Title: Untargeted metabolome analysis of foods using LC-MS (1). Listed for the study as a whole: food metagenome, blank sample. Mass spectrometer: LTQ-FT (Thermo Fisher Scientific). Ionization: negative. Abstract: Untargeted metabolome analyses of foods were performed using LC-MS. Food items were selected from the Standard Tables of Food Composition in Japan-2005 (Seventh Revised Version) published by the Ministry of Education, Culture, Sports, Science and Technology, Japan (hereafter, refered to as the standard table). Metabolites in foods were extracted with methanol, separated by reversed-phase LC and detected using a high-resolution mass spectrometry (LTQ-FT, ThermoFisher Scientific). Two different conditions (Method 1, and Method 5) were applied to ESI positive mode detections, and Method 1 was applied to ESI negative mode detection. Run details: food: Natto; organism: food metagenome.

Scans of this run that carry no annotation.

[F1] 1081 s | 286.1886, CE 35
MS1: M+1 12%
<peaks>
[244.158,100]
[269.246,13]
[226.229,4]
[173.097,3]
[242.287,3]
[211.271,2]
</peaks>

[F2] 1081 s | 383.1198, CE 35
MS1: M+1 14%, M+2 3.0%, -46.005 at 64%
<peaks>
[321.154,100]
[178.957,31]
[221.053,29]
[235.156,25]
[263.023,25]
[143.031,24]
[365.144,24]
[202.984,19]
[112.994,17]
[140.981,13]
[160.996,13]
[323.136,12]
[118.982,12]
[130.916,8]
[339.371,8]
[185.018,6]
[364.190,5]
[298.264,5]
[366.218,4]
[267.006,4]
[223.051,4]
[293.082,3]
</peaks>

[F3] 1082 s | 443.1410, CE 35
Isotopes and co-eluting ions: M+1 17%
<peaks>
[412.295,100]
[413.396,22]
[355.265,19]
[425.312,8]
[424.284,6]
[398.307,5]
[399.379,5]
[201.057,5]
[426.439,3]
[383.189,3]
[240.258,2]
[356.265,2]
[328.388,2]
</peaks>

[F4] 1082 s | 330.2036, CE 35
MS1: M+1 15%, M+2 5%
<peaks>
[286.217,100]
[229.241,6]
[312.138,5]
</peaks>

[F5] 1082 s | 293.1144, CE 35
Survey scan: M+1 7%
<peaks>
[275.107,100]
[163.997,18]
[249.197,8]
[128.022,7]
</peaks>

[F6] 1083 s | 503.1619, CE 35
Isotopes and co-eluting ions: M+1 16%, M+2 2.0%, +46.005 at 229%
<peaks>
[485.201,100]
[341.030,83]
[383.214,80]
[443.002,77]
[484.312,66]
[441.261,28]
[459.294,27]
[412.864,23]
[179.018,21]
[472.789,19]
[323.096,16]
[466.974,16]
[458.264,14]
[486.345,14]
[374.165,10]
[373.235,10]
[440.280,8]
[387.329,6]
[473.492,6]
[280.912,5]
[405.437,5]
[261.169,5]
</peaks>

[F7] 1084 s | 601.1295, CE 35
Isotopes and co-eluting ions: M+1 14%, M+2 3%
<peaks>
[383.236,100]
[583.438,89]
[341.088,42]
[258.215,41]
[582.382,27]
[443.051,23]
[584.338,15]
[503.361,14]
[470.358,12]
[557.329,11]
[178.881,11]
[541.289,10]
[485.364,9]
[556.421,8]
[355.404,8]
[502.360,7]
[244.088,7]
[259.134,7]
[565.504,7]
[570.586,6]
[455.312,6]
[484.508,5]
</peaks>

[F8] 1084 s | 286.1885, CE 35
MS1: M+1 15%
<peaks>
[244.235,100]
[269.251,12]
[173.021,4]
[226.245,4]
[242.186,3]
[200.227,2]
</peaks>

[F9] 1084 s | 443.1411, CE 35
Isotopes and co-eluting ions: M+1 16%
<peaks>
[412.315,100]
[413.285,25]
[355.350,11]
[424.369,6]
[201.165,4]
[425.288,4]
[399.356,4]
[171.028,4]
[398.431,3]
[397.055,3]
[328.172,3]
[356.244,2]
[240.133,2]
[380.382,2]
[426.431,2]
[222.162,2]
[327.271,2]
</peaks>

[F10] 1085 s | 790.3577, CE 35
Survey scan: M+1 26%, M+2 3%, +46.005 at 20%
<peaks>
[286.235,100]
[244.286,17]
[383.340,13]
[771.602,13]
[340.729,11]
[503.404,9]
[675.643,7]
[772.495,6]
[657.487,5]
[442.995,3]
[643.390,3]
[427.029,3]
[502.699,3]
[449.235,2]
[673.908,2]
[305.054,2]
</peaks>

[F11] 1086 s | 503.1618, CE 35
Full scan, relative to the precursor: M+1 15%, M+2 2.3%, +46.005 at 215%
<peaks>
[485.183,100]
[341.107,94]
[383.166,81]
[443.102,59]
[441.194,53]
[484.299,46]
[459.372,33]
[179.062,15]
[486.306,14]
[413.202,12]
[323.076,10]
[458.224,9]
[442.370,9]
[374.169,9]
[473.385,8]
[428.309,7]
[467.262,5]
[261.036,5]
[281.062,4]
[241.154,3]
[221.132,3]
[373.200,3]
</peaks>

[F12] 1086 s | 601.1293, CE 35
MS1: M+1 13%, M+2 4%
<peaks>
[383.268,100]
[582.422,88]
[258.168,83]
[583.484,79]
[340.992,67]
[584.363,50]
[503.294,40]
[443.006,30]
[557.559,25]
[179.033,22]
[502.303,20]
[571.127,18]
[244.003,16]
[471.435,15]
[221.172,14]
[485.534,14]
[323.109,13]
[556.876,9]
[496.341,9]
[436.907,9]
[439.144,9]
[425.166,9]
</peaks>

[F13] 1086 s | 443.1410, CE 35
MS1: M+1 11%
<peaks>
[412.281,100]
[413.324,23]
[355.315,10]
[425.247,9]
[424.370,6]
[327.399,3]
[240.120,3]
[201.104,3]
[399.392,2]
[356.326,2]
</peaks>

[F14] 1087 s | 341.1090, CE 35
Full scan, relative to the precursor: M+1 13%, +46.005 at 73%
<peaks>
[178.984,100]
[226.131,85]
[323.149,70]
[221.047,51]
[297.208,28]
[296.060,27]
[213.222,21]
[322.178,21]
[324.165,19]
[161.058,16]
[281.281,15]
[266.275,12]
[251.049,11]
[279.217,10]
[114.089,9]
[182.180,8]
[209.977,7]
[269.152,7]
[220.146,7]
[209.181,6]
[310.153,6]
[265.062,5]
</peaks>

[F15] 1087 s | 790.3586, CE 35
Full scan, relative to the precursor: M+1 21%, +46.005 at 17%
<peaks>
[286.277,100]
[383.164,21]
[503.078,16]
[772.428,10]
[341.087,9]
[244.204,9]
[771.426,7]
[730.152,5]
[412.769,4]
[485.258,4]
[746.419,3]
[754.344,3]
[443.121,3]
</peaks>

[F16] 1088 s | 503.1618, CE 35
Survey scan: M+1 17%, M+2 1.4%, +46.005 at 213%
<peaks>
[485.254,100]
[341.083,93]
[383.243,77]
[442.895,74]
[484.442,61]
[441.239,49]
[459.307,47]
[412.838,22]
[179.000,15]
[323.203,15]
[486.321,13]
[473.023,13]
[467.175,9]
[374.279,8]
[373.283,8]
[458.152,7]
[340.417,7]
[469.317,5]
[261.188,5]
[384.183,4]
[160.943,4]
[387.244,4]
</peaks>

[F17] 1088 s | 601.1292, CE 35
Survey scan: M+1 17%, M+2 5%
<peaks>
[383.235,100]
[583.390,74]
[582.354,35]
[341.072,28]
[503.251,20]
[442.847,20]
[258.197,20]
[584.483,16]
[355.174,14]
[556.401,13]
[484.502,10]
[566.351,9]
[221.102,8]
[179.018,8]
[485.440,8]
[557.436,7]
[259.261,6]
[567.511,6]
[538.779,5]
[495.344,5]
[513.477,5]
[555.371,5]
</peaks>

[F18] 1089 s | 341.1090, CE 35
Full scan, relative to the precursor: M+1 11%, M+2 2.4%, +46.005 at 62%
<peaks>
[178.984,100]
[226.176,34]
[297.264,27]
[324.153,25]
[323.063,24]
[221.060,19]
[161.027,19]
[296.190,17]
[239.273,17]
[225.159,16]
[184.230,12]
[171.080,10]
[298.357,10]
[266.214,9]
[202.023,9]
[118.878,8]
[198.033,8]
[310.216,8]
[311.082,8]
[213.136,8]
[130.860,7]
[201.199,6]
</peaks>

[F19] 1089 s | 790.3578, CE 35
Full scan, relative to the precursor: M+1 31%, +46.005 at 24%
<peaks>
[286.309,100]
[244.244,13]
[383.234,11]
[772.354,10]
[502.993,7]
[341.135,6]
[442.904,5]
[771.510,5]
[642.970,3]
[503.599,2]
[711.590,2]
[729.974,2]
</peaks>

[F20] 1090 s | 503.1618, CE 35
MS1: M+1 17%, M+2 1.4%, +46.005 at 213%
<peaks>
[486.316,100]
[485.308,83]
[442.291,65]
[441.291,60]
[459.215,46]
[460.196,42]
[384.145,35]
[372.412,26]
[444.035,26]
[424.188,24]
[342.086,20]
[468.359,16]
[340.969,11]
[443.198,11]
[487.432,10]
[412.250,9]
[450.348,7]
[389.289,6]
[357.246,6]
[178.883,6]
[413.354,5]
[469.260,5]
</peaks>

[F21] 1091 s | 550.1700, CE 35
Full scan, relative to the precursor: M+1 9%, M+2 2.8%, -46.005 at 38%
<peaks>
[504.109,100]
[531.278,37]
[532.342,32]
[505.331,25]
[503.378,25]
[506.347,22]
[502.506,13]
[488.301,11]
[514.354,9]
[487.573,5]
[426.788,5]
[161.097,5]
[445.118,5]
[259.212,5]
[340.721,4]
[384.231,4]
[451.039,4]
[528.948,4]
[540.410,4]
[346.228,4]
[516.276,4]
[401.869,4]
</peaks>

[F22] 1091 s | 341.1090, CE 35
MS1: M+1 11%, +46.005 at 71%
<peaks>
[178.991,100]
[226.198,75]
[221.114,63]
[323.237,56]
[297.213,40]
[160.959,33]
[112.930,25]
[114.015,14]
[142.993,13]
[296.197,13]
[310.860,12]
[253.051,10]
[310.170,10]
[209.816,9]
[278.815,8]
[322.154,8]
[184.223,8]
[225.120,8]
[266.058,8]
[222.969,8]
[227.235,7]
[224.185,7]
</peaks>

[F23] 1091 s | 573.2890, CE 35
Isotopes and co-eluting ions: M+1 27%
<peaks>
[555.356,100]
[556.333,5]
[511.393,5]
[554.392,5]
[286.305,3]
[529.389,2]
[217.244,2]
</peaks>

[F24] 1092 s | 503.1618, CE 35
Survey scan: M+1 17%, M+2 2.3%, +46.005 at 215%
<peaks>
[486.334,100]
[442.247,79]
[460.373,37]
[485.328,30]
[424.158,20]
[459.414,19]
[468.277,17]
[441.276,16]
[443.947,13]
[342.158,9]
[487.371,9]
[412.365,8]
[372.272,8]
[286.328,7]
[469.335,7]
[384.403,6]
[474.283,6]
[389.325,5]
[375.150,5]
[383.745,4]
[385.383,3]
[261.186,3]
</peaks>

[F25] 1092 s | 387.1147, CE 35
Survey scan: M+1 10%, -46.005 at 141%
<peaks>
[240.129,100]
[369.304,66]
[341.096,33]
[145.065,28]
[356.298,18]
[368.217,16]
[241.189,16]
[222.171,14]
[357.374,10]
[127.049,10]
[343.215,9]
[255.306,8]
[342.261,7]
[258.262,7]
[145.992,4]
[238.029,3]
[324.353,3]
[299.310,3]
[170.985,2]
</peaks>

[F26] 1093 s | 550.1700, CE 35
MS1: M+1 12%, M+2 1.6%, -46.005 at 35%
<peaks>
[504.150,100]
[503.043,50]
[531.291,29]
[532.368,21]
[506.217,21]
[488.181,9]
[505.253,7]
[442.990,7]
[342.192,7]
[360.033,6]
[341.139,5]
[259.195,5]
[420.310,5]
[513.309,5]
[448.292,4]
[452.335,4]
[254.083,4]
[421.373,4]
[429.306,4]
[284.344,4]
[434.676,3]
[346.103,3]
</peaks>

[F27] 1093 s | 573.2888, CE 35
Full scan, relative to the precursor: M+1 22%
<peaks>
[555.306,100]
[511.257,5]
[556.285,3]
[527.189,3]
</peaks>

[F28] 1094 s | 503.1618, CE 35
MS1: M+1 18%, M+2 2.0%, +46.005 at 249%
<peaks>
[486.241,100]
[442.209,70]
[485.256,60]
[459.308,40]
[424.312,39]
[460.357,37]
[384.217,30]
[412.294,25]
[441.318,23]
[468.252,20]
[342.131,16]
[443.995,16]
[372.309,13]
[341.110,12]
[383.301,10]
[256.143,9]
[406.244,9]
[375.004,8]
[487.159,7]
[428.508,7]
[261.201,6]
[413.251,6]
</peaks>

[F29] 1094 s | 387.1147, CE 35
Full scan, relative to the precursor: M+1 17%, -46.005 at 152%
<peaks>
[240.182,100]
[369.187,78]
[145.022,29]
[341.045,27]
[356.321,23]
[241.172,15]
[343.310,11]
[342.306,11]
[126.960,10]
[357.341,7]
[222.185,7]
[255.074,4]
[258.209,4]
[238.217,3]
[272.318,3]
[299.211,3]
[256.204,3]
[128.000,2]
[344.318,2]
</peaks>

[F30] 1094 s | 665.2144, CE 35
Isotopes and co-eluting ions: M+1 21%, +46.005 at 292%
<peaks>
[647.335,100]
[646.321,100]
[620.280,80]
[502.971,63]
[605.194,55]
[443.119,47]
[545.255,46]
[621.337,46]
[628.390,40]
[485.164,36]
[575.181,33]
[576.183,29]
[383.182,28]
[341.089,22]
[323.107,17]
[629.579,16]
[563.307,15]
[322.217,11]
[413.127,11]
[362.053,8]
[577.385,8]
[535.280,8]
</peaks>
